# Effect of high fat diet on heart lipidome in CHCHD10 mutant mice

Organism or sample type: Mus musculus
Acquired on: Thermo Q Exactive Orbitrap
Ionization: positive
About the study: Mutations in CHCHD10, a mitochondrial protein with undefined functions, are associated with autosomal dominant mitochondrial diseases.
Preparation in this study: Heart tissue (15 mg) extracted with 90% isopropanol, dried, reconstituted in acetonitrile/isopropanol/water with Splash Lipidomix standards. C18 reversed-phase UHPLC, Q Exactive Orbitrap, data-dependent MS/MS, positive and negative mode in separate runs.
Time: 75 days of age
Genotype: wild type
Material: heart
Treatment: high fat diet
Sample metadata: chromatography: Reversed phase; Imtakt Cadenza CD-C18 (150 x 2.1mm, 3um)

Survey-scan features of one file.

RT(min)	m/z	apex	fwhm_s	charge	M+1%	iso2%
21.88	810.6814	3.7e5	16	1	65	-
21.90	737.5478	4.3e5	11	1	42	-
21.92	716.6182	3.6e6	10	1	53	13
21.92	640.6233	2.9e6	12	1	44	8
21.92	721.5736	1.8e6	8	1	44	11
21.92	714.6034	1.4e6	7	1	47	-
21.92	852.6472	6.8e5	10	-	-	-
21.92	678.6030	6.1e5	10	1	54	-
21.92	784.6649	5.9e5	12	1	44	-
21.92	719.5591	5.7e5	8	1	56	-
21.92	683.5586	3.0e5	8	1	43	-
21.94	695.5580	4.0e6	8	1	50	12
21.94	677.5475	1.3e6	11	1	45	-
21.94	711.5322	9.0e5	8	1	41	16
21.94	662.6052	8.7e5	12	1	46	-
21.94	709.7174	6.4e5	10	1	64	-
21.94	695.7012	5.7e5	6	-	-	-
21.94	832.6760	4.5e5	15	1	69	-
21.94	652.6328	4.3e5	8	1	42	-
21.94	660.6298	4.1e5	8	-	-	-
21.94	674.5774	3.0e5	10	-	-	-
21.96	655.5662	2.1e6	11	1	43	-
21.96	672.5924	1.7e6	13	1	39	-
21.96	648.5920	6.6e5	11	1	53	-
21.96	858.6918	3.6e5	15	1	63	-
21.98	653.5483	8.7e5	11	1	32	-
21.98	902.7440	5.0e5	18	1	59	-
22.00	818.7180	1.5e6	10	-	-	-
22.00	628.5521	4.1e5	14	-	-	-
22.00	928.7608	3.7e5	17	1	69	-
22.02	656.5947	5.8e6	10	1	43	10
22.02	834.6786	3.5e6	8	1	53	16
22.02	812.6966	2.7e6	8	1	48	13
22.02	794.6858	8.1e5	8	1	56	24
22.02	654.5680	4.4e5	10	-	-	-
22.04	829.7150	4.9e6	11	1	45	11
22.04	694.7178	4.4e6	10	1	47	12
22.04	680.7022	2.0e6	8	1	40	10
22.04	851.6966	6.8e5	10	1	54	-
22.04	666.6854	5.6e5	11	1	50	-
22.06	387.2889	3.9e5	17	1	29	-
22.06	361.2734	3.7e5	10	-	-	-
22.08	596.5970	1.6e6	8	-	-	-
22.08	680.5833	8.4e5	11	1	48	-
22.08	742.6346	6.0e5	8	1	69	-
22.10	906.2585	2.7e6	8	1	90	80
22.10	1055.7262	4.0e5	8	1	66	-
22.10	550.5555	3.4e5	7	-	-	-
22.12	1028.7886	3.3e6	8	1	62	36
22.12	577.5188	2.4e6	10	1	36	-
22.12	1033.7436	1.8e6	8	1	57	25
22.12	804.6826	1.4e6	11	1	51	-
22.12	706.5977	8.7e5	10	1	35	-
22.12	575.5029	4.6e5	13	-	-	-
22.12	756.5362	4.3e5	10	1	49	-
22.12	1002.7752	3.2e5	11	1	65	-
22.12	993.7514	3.1e5	7	1	63	-
22.12	708.6491	3.0e5	12	-	-	-
22.14	631.5653	4.7e6	10	1	48	13
22.14	367.3203	3.4e6	8	1	26	-
22.14	687.5321	2.0e6	11	1	48	16
22.14	649.5757	1.4e6	10	1	45	14
22.14	744.5910	1.2e6	8	1	65	-
22.14	774.3559	7.5e5	8	1	31	-
22.14	911.7297	5.1e5	13	1	68	-
22.14	830.6879	4.9e5	6	-	-	-
22.14	704.5050	4.4e5	8	1	46	-
22.14	758.3822	3.7e5	7	-	-	-
22.14	1052.7611	3.4e5	7	1	69	-
22.16	661.5162	4.2e6	8	1	47	13
22.16	313.2733	3.4e6	8	1	20	-
22.16	623.5609	2.7e6	8	1	48	-
22.16	635.5007	1.3e6	8	1	42	14
22.16	753.4277	1.2e6	9	1	39	-
22.16	730.5192	9.7e5	8	1	46	-
22.16	682.6340	5.8e5	9	1	50	-
22.18	657.5802	2.1e6	9	1	51	14
22.18	674.6069	1.4e6	7	1	34	19
22.18	563.5391	1.2e6	8	1	43	-
22.18	1054.8049	1.2e6	11	1	70	46
22.18	679.5631	6.4e5	7	-	-	-
22.18	597.5448	6.1e5	8	1	44	-
22.18	1059.7590	5.5e5	9	1	63	33
22.18	828.6483	4.4e5	11	-	-	-
22.20	686.5844	1.4e6	9	1	47	-
22.20	581.5512	1.3e6	6	1	40	-
22.20	706.6804	6.6e5	7	1	46	-
22.20	896.7096	4.9e5	14	1	68	-
22.20	612.6070	4.2e5	12	1	64	-
22.20	937.7435	3.4e5	20	1	62	-
22.22	697.5732	1.9e6	7	1	40	-
22.22	749.7482	1.7e6	13	1	50	16
22.22	735.7323	1.1e6	14	-	-	-
22.22	365.3046	4.6e5	8	-	-	-
22.22	721.7174	4.0e5	13	1	49	-
22.22	894.6926	3.7e5	14	1	63	-
22.22	713.5499	3.1e5	7	-	-	-
22.24	780.6698	3.6e6	11	1	43	13
22.24	846.6934	3.5e6	9	1	49	18
22.24	754.6544	1.8e6	9	1	60	17
22.24	654.6384	1.5e6	11	1	41	-
22.24	785.6227	7.1e5	17	-	-	-
22.24	759.6093	3.8e5	9	-	-	-
22.24	811.6397	3.8e5	9	-	-	-
22.26	660.5684	2.6e6	9	1	47	-
22.26	806.6855	2.3e6	19	1	60	-
22.26	872.7085	2.2e6	9	1	62	16
22.26	666.6473	1.9e6	9	1	49	-
22.26	586.5915	1.4e6	9	1	43	-
22.26	680.6651	1.2e6	9	1	40	14
22.26	760.6192	5.5e5	11	1	53	-
22.26	264.2680	4.4e5	11	-	-	-
22.28	723.7326	4.0e6	9	1	51	14
22.28	709.7171	3.5e6	8	1	48	14
22.28	695.7003	1.1e6	8	1	55	-
22.30	580.6021	1.1e6	8	1	38	-
22.30	736.7345	5.9e5	14	-	-	-
22.30	369.3360	5.5e5	8	-	-	-
22.30	809.6969	4.8e5	12	1	39	-
22.30	695.5020	3.1e5	11	-	-	-
22.30	986.7542	3.0e5	13	1	62	-
22.32	824.6540	4.8e6	9	1	61	21
22.32	589.5546	3.4e5	19	-	-	-
22.32	788.6497	3.2e5	5	1	64	-
22.33	843.7303	2.8e6	12	1	59	19
22.33	906.7734	1.2e6	27	1	58	-
22.33	607.5659	6.3e5	8	1	45	-
22.33	846.6350	3.8e5	6	1	59	-
22.33	880.7041	3.5e5	7	-	-	-
22.35	909.7114	3.3e5	6	-	-	-
22.37	749.5467	6.0e6	6	1	64	19
22.37	786.6380	1.8e6	8	1	24	-
22.37	980.2772	1.6e6	7	1	83	70
22.37	765.5215	1.6e6	7	1	49	17
22.37	509.3626	5.5e5	12	1	45	-
22.37	441.2993	5.5e5	7	-	-	-
22.37	523.3784	5.1e5	8	1	43	-
22.37	455.3149	4.6e5	9	-	-	-
22.37	898.7227	3.8e5	20	-	-	-
22.37	773.6277	3.6e5	5	-	-	-
22.39	771.6026	2.0e6	9	1	46	-
22.39	645.4876	1.2e6	8	1	45	-
22.39	535.3781	7.8e5	9	1	44	-
22.39	732.6136	7.8e5	14	1	43	-
22.39	467.3153	7.1e5	7	1	33	-
22.39	591.4407	5.7e5	7	1	35	-
22.39	787.6195	5.5e5	5	-	-	-
22.39	603.4405	4.4e5	7	1	54	-
22.39	1036.7673	4.3e5	7	-	-	-
22.39	399.2525	4.0e5	8	-	-	-
22.39	801.6561	3.7e5	7	-	-	-
22.39	671.5037	3.6e5	8	-	-	-
22.39	709.5550	3.4e5	8	-	-	-
22.39	828.6848	3.3e5	8	-	-	-
22.41	792.5524	1.5e6	15	1	47	-
22.41	794.6865	1.4e6	11	1	61	21
22.41	768.6715	1.3e6	8	1	46	-
22.41	856.7015	1.1e6	11	1	63	-
22.41	577.4253	8.8e5	8	1	45	-
22.41	878.7437	4.9e5	12	-	-	-
22.41	626.5893	3.9e5	6	-	-	-
22.41	545.4565	3.4e5	13	-	-	-
22.41	571.4731	3.1e5	9	-	-	-
22.43	597.4873	6.3e6	11	1	42	-
22.43	904.7585	2.2e6	13	1	62	-
22.43	1004.7879	2.0e6	8	1	60	29
22.43	680.6177	2.0e6	12	1	47	15
22.43	651.6471	1.8e6	8	1	19	-
22.43	930.7744	1.7e6	14	1	54	-
22.43	830.6603	1.1e6	8	1	59	-
22.43	1014.7856	1.0e6	7	1	55	-
22.43	812.6956	8.5e5	11	-	-	-
22.43	758.6273	8.2e5	9	-	-	-
22.43	385.2730	7.4e5	11	1	20	-
22.43	627.5700	7.2e5	8	-	-	-
22.43	764.5211	6.4e5	7	-	-	-
22.43	879.7431	6.0e5	13	-	-	-
22.43	621.4864	5.6e5	7	1	43	-
22.43	1040.8020	4.8e5	8	1	65	-
22.43	698.6079	4.8e5	7	-	-	-
22.43	1033.8025	4.5e5	13	-	-	-
22.43	677.6616	3.8e5	8	-	-	-
22.43	838.6689	3.5e5	11	1	68	-
22.43	774.5414	3.3e5	14	-	-	-
22.43	784.6663	3.1e5	11	-	-	-
22.43	1080.8209	3.0e5	16	-	-	-
22.45	832.7004	2.8e6	16	1	56	-
22.45	577.5187	2.6e6	9	1	41	-
22.45	662.6430	2.5e6	12	1	47	17
22.45	654.6024	1.9e6	9	1	53	-
22.45	744.6467	1.3e6	9	1	56	-
22.45	674.6069	7.6e5	8	1	35	-
22.45	619.5656	4.1e5	8	-	-	-
22.45	699.6092	4.0e5	6	-	-	-
22.45	620.5743	3.9e5	7	-	-	-
22.45	630.5955	3.5e5	7	-	-	-
22.45	898.4970	3.3e5	7	-	-	-
22.45	1028.7914	3.3e5	14	-	-	-
22.45	1013.7749	3.2e5	7	-	-	-
22.45	593.5493	3.1e5	9	-	-	-
22.45	1008.7964	3.0e5	12	-	-	-
22.47	648.6057	2.7e6	7	1	50	-
22.47	644.6342	1.4e6	11	1	50	-
22.47	758.5686	9.6e5	15	-	-	-
22.47	663.9482	3.8e5	35	-	-	-
22.49	668.6538	6.4e6	8	1	50	11
22.49	624.6280	5.8e6	8	1	45	11
22.49	797.6424	4.4e6	8	-	-	-
22.49	613.5704	3.1e6	8	-	-	-
22.49	841.6798	2.3e6	8	1	51	-
22.49	835.6004	1.9e6	12	1	63	-
22.49	726.6386	1.8e6	8	1	60	20
22.49	709.6123	1.8e6	11	1	56	-
22.49	882.7172	1.0e6	19	-	-	-
22.49	742.6325	8.0e5	7	-	-	-
22.49	389.3043	4.6e5	7	-	-	-
22.49	748.5262	3.5e5	16	-	-	-
22.51	718.6334	1.8e6	9	1	35	13
22.51	819.6248	1.8e6	8	1	61	17
22.51	658.6108	1.1e6	6	-	-	-
22.51	807.5723	7.9e5	41	-	-	-
22.51	782.6265	6.8e5	7	1	54	-
22.51	706.6328	5.9e5	8	1	50	-
22.51	870.6938	4.7e5	8	1	77	-
22.51	601.6100	4.4e5	7	-	-	-
22.51	1016.8006	4.3e5	11	-	-	-
22.51	698.6639	4.2e5	7	-	-	-
22.51	585.4866	4.2e5	6	-	-	-
22.51	921.7521	4.2e5	9	-	-	-
22.51	1000.7711	3.6e5	7	-	-	-
22.51	1170.8516	3.5e5	6	1	80	-
22.51	995.7662	3.4e5	9	-	-	-
22.51	861.7124	3.3e5	6	-	-	-
22.53	1030.8008	3.0e6	11	1	60	35
22.53	723.7322	3.0e6	6	1	41	15
22.53	608.6694	2.5e6	8	1	46	12
22.53	737.7479	2.5e6	6	1	46	-
22.53	1056.8203	2.4e6	9	1	65	99
22.53	680.6645	1.5e6	7	1	48	-
22.53	694.6813	1.2e6	7	-	-	-
22.53	673.5174	1.1e6	7	1	65	21
22.53	813.6551	7.6e5	8	-	-	-
22.53	600.6046	6.7e5	8	-	-	-
22.53	914.7802	5.7e5	15	1	67	-
22.53	665.5888	5.6e5	14	-	-	-
22.53	916.7059	5.6e5	15	1	69	-
22.53	576.5068	4.7e5	5	-	-	-
22.53	889.7684	4.6e5	12	-	-	-
22.53	769.5567	4.0e5	9	-	-	-
22.53	661.9515	3.3e5	48	-	-	-
22.53	1155.0972	3.0e5	19	-	-	-
22.55	683.5975	3.0e6	7	1	55	-
22.55	700.6234	2.8e6	7	1	42	-
22.55	547.4719	2.5e6	7	1	34	-
22.55	796.6316	1.5e6	13	-	-	-
22.55	787.6031	9.5e5	8	-	-	-
22.55	782.5699	8.2e5	42	-	-	-
22.55	1075.8408	7.7e5	7	-	-	-
22.55	808.5813	7.1e5	26	1	46	-
22.55	1078.8192	5.9e5	10	1	104	-
22.55	695.5026	5.1e5	5	-	-	-
22.55	1082.8331	5.0e5	9	1	50	-
22.55	572.5245	3.9e5	26	-	-	-
22.55	282.2785	3.8e5	6	-	-	-
22.55	660.9522	3.8e5	6	-	-	-
22.55	880.7523	3.6e5	6	-	-	-
22.55	310.3100	3.0e5	12	-	-	-
22.57	708.6112	2.0e6	8	-	-	-
22.57	659.5939	1.7e6	14	1	43	-
22.57	682.5983	1.4e6	8	-	-	-
22.57	656.5810	1.3e6	19	-	-	-
22.57	676.6227	1.0e6	6	-	-	-
22.57	934.8039	9.3e5	33	1	59	-
22.57	570.4567	3.2e5	19	-	-	-
22.59	920.3101	5.9e6	9	1	89	86
22.59	858.7171	2.2e6	14	1	69	-
22.59	781.6125	1.1e6	7	1	55	-
22.59	1006.7809	6.9e5	8	1	90	-
22.59	869.7223	4.5e5	15	-	-	-
22.61	851.4814	1.8e6	10	1	48	-
22.61	1054.2955	8.0e5	7	1	89	83
22.61	883.7189	7.8e5	19	-	-	-
22.61	908.7324	6.0e5	19	1	73	-
22.61	762.5967	4.1e5	23	-	-	-
22.63	833.4712	4.5e6	12	1	43	-
22.63	617.5123	3.7e6	12	1	50	15
22.63	850.4982	2.8e6	14	-	-	-
22.63	1169.7387	1.7e6	10	1	65	-
22.63	603.5151	1.4e6	7	-	-	-
22.63	756.6678	6.4e5	8	-	-	-
22.63	790.5715	3.1e5	19	-	-	-
22.65	337.2731	4.7e6	20	1	22	-
22.65	782.6849	3.4e6	10	1	56	13
22.65	788.6142	2.9e6	6	1	45	15
22.65	759.6335	1.0e6	10	-	-	-
22.65	1187.7496	7.7e5	12	1	82	-
22.65	610.5390	4.6e5	14	-	-	-
22.65	759.5722	4.3e5	49	-	-	-
22.65	1186.7657	3.7e5	9	-	-	-
22.67	787.6670	4.2e6	6	1	54	14
22.67	599.5431	3.8e6	8	1	43	-
22.67	813.6848	1.9e6	6	-	-	-
22.67	816.7035	1.2e6	9	-	-	-
22.67	754.6515	9.0e5	9	1	51	-
22.67	367.3201	7.8e5	9	1	16	-
22.67	794.5661	6.4e5	9	-	-	-
22.67	903.8185	6.2e5	16	-	-	-
22.67	802.6849	6.2e5	8	-	-	-
22.67	812.6108	5.2e5	14	-	-	-
22.67	814.6311	4.7e5	8	-	-	-
22.67	729.6560	4.3e5	7	-	-	-
22.67	395.3515	4.3e5	8	-	-	-
22.67	537.5359	4.0e5	9	-	-	-
22.67	712.6312	3.8e5	6	-	-	-
22.67	735.4960	3.4e5	8	-	-	-
22.67	663.5752	3.3e5	16	-	-	-
22.69	808.7014	5.2e6	14	1	55	18
22.69	650.5213	3.9e6	22	1	31	-
22.69	633.5802	2.3e6	9	1	36	-
22.69	341.3044	2.1e6	12	1	24	-
22.69	781.4573	1.8e6	9	1	47	-
22.69	370.4039	9.6e5	8	1	29	-
22.69	784.6402	9.4e5	9	1	77	-
22.69	658.6467	4.2e5	12	-	-	-
22.69	660.5564	3.3e5	21	-	-	-
22.69	636.5192	3.0e5	10	-	-	-
22.71	642.6024	5.9e6	9	1	50	16
22.71	607.5641	3.8e6	9	1	46	-
22.71	634.5403	2.8e6	15	1	43	-
22.71	685.6107	1.7e6	9	1	50	-
22.71	369.3358	9.5e5	8	1	24	-
22.71	712.6814	5.1e5	8	-	-	-
22.71	1051.8400	4.2e5	7	-	-	-
22.71	830.5672	3.5e5	7	-	-	-
22.71	742.4991	3.3e5	15	-	-	-
22.72	620.7060	3.8e6	8	1	48	9
22.72	720.6495	2.0e6	8	1	47	-
22.72	702.6371	1.1e6	10	1	60	-
22.72	1034.8158	1.1e6	17	1	52	-
22.72	676.6574	6.6e5	12	1	48	-
22.72	875.7251	6.3e5	13	-	-	-
22.72	639.6486	5.7e5	7	-	-	-
22.72	651.5895	4.2e5	8	-	-	-
22.72	643.5291	3.9e5	9	-	-	-
22.72	895.7385	3.9e5	7	-	-	-
22.72	1180.9104	3.7e5	8	-	-	-
22.74	587.5041	1.3e6	9	1	39	-
22.74	609.5812	8.6e5	8	1	52	-
22.74	1014.7862	6.7e5	13	1	81	-
22.74	682.6699	6.6e5	8	1	47	-
22.74	591.5705	6.5e5	8	1	49	-
22.74	881.7568	5.9e5	15	1	64	-
22.74	855.7429	5.7e5	13	-	-	-
22.74	1042.8175	5.2e5	8	1	69	-
22.76	651.5338	3.1e6	10	1	48	-
22.76	737.7474	1.7e6	8	1	46	-
22.76	751.7646	1.5e6	7	1	43	-
22.76	694.6799	9.2e5	7	1	60	-
22.76	708.6966	8.9e5	7	-	-	-
22.76	723.7310	7.9e5	8	1	51	-
22.76	565.5538	7.6e5	7	1	45	-
22.76	614.6224	6.6e5	6	1	49	-
22.76	837.7296	5.9e5	8	-	-	-
22.76	583.5669	4.9e5	8	1	48	-
22.76	675.5352	4.2e5	14	1	64	-
22.76	774.5414	3.5e5	6	-	-	-
22.78	734.6283	3.0e6	9	1	45	-
22.78	608.6323	1.1e6	8	1	50	-
22.78	661.6112	9.9e5	7	1	45	-
22.78	1129.3157	9.3e5	6	1	80	44
22.78	1058.8342	7.5e5	5	-	-	-
22.78	662.9463	7.3e5	26	-	-	-
22.78	629.5855	5.2e5	8	1	49	-
22.78	1040.8038	5.0e5	7	1	54	-
22.78	923.7682	3.5e5	12	1	78	-
22.78	310.3099	3.4e5	6	-	-	-
22.78	646.6126	3.4e5	10	-	-	-
22.78	865.7657	3.3e5	9	-	-	-
22.78	770.5307	3.1e5	13	-	-	-
22.80	760.6435	2.9e6	9	1	51	-
22.80	884.7327	1.9e6	15	1	65	-
22.80	811.6009	1.3e6	43	-	-	-
22.80	932.7886	1.1e6	48	1	73	-
22.80	1128.3144	7.2e5	7	-	-	-
22.80	613.5171	4.0e5	9	1	50	-
22.80	898.7847	3.6e5	21	-	-	-
22.80	570.4557	3.0e5	9	-	-	-
22.82	994.3286	5.4e6	8	1	91	85
22.82	872.7098	3.3e6	8	1	73	-
22.82	1032.8195	2.0e6	8	1	62	-
22.82	916.7947	1.1e6	17	1	61	-
22.82	1059.8329	8.0e5	9	1	60	-
22.82	635.5947	7.1e5	10	1	40	-
22.82	796.6996	6.9e5	10	1	62	-
22.82	856.7450	5.4e5	12	-	-	-
22.82	678.6390	4.5e5	10	-	-	-
22.82	944.7382	4.3e5	10	1	68	-
22.82	617.5845	4.1e5	8	1	59	-
22.82	586.5399	3.7e5	21	-	-	-
22.84	834.7165	4.6e6	21	1	57	-
